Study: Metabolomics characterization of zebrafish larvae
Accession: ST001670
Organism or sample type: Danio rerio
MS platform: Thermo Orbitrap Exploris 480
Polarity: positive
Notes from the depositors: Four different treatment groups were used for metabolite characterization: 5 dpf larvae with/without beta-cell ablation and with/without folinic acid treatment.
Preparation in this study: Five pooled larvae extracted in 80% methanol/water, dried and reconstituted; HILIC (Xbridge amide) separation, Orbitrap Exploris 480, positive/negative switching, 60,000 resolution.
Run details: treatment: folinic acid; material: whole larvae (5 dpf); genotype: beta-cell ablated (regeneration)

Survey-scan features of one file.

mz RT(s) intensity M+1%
257.113 337 1.0e5 -
893.613 337 9.6e4 -
780.675 337 9.0e4 -
824.610 337 8.8e4 -
738.447 337 1.3e5 -
180.052 339 1.3e5 -
267.134 339 1.1e5 -
241.101 339 9.7e4 -
239.113 340 8.6e4 -
238.118 341 2.4e5 -
89.843 341 1.2e5 -
401.143 343 3.0e5 -
296.147 343 2.6e5 -
174.059 344 2.2e5 -
238.068 344 1.1e5 -
167.076 344 1.1e5 -
85.076 345 7.3e5 -
101.071 345 2.3e5 -
165.054 346 2.4e5 -
295.165 347 5.0e5 22
739.511 347 4.6e5 -
838.607 347 3.1e5 46
78.176 347 1.8e5 -
874.595 347 1.4e5 -
92.510 347 1.3e5 -
797.587 347 1.2e5 -
194.104 347 1.0e5 -
84.062 347 9.9e4 -
165.060 347 8.5e5 -
82.053 347 5.4e5 -
278.106 347 3.2e5 -
80.037 347 2.8e5 -
679.512 347 2.1e5 -
692.523 347 1.7e5 34
824.611 347 9.9e4 -
327.106 347 9.7e4 -
164.066 347 9.4e4 -
220.100 347 8.6e4 -
186.039 348 2.9e5 -
121.076 348 1.3e5 -
174.065 348 9.1e4 -
89.731 349 8.5e5 -
89.618 349 3.0e5 -
719.542 349 2.1e5 -
791.540 349 2.0e5 -
92.510 349 1.7e5 -
740.518 349 1.4e5 -
86.953 349 1.2e5 -
114.091 349 1.0e5 -
676.499 349 9.9e4 -
776.522 349 9.5e4 -
835.597 349 2.5e5 -
89.843 349 1.7e5 -
716.562 349 1.0e5 -
772.584 351 1.1e5 -
778.574 352 3.5e5 -
89.729 352 1.8e5 -
86.953 352 1.4e5 -
501.359 352 1.0e5 -
92.622 352 8.6e4 -
84.948 352 8.4e4 -
896.631 352 8.2e4 -
85.076 353 3.7e5 -
82.053 355 4.8e5 -
785.585 356 2.4e5 33
790.536 356 3.8e5 -
82.400 356 1.4e5 -
78.176 356 1.1e5 -
859.604 356 1.0e5 -
794.567 357 8.2e5 48
822.600 357 7.6e5 -
791.579 357 7.5e5 -
717.592 357 5.3e5 41
766.574 357 5.0e5 -
748.528 357 4.6e5 55
718.538 357 4.4e5 -
766.530 357 4.3e5 -
793.596 357 3.1e5 -
745.558 357 3.0e5 -
210.049 357 2.4e5 -
89.843 357 2.1e5 -
127.087 357 2.1e5 -
224.042 357 1.7e5 -
779.577 357 1.7e5 -
770.569 357 1.6e5 -
171.113 357 1.5e5 -
86.953 357 1.3e5 -
235.111 357 1.2e5 -
690.544 357 9.8e4 -
201.645 357 9.6e4 -
92.622 357 8.6e4 -
238.057 358 7.1e5 9
722.512 359 3.4e5 -
734.565 359 1.9e5 -
86.953 359 1.1e5 -
84.948 359 1.0e5 -
245.095 360 1.5e5 -
767.534 360 1.0e5 -
719.601 360 9.2e4 -
98.071 362 7.0e5 -
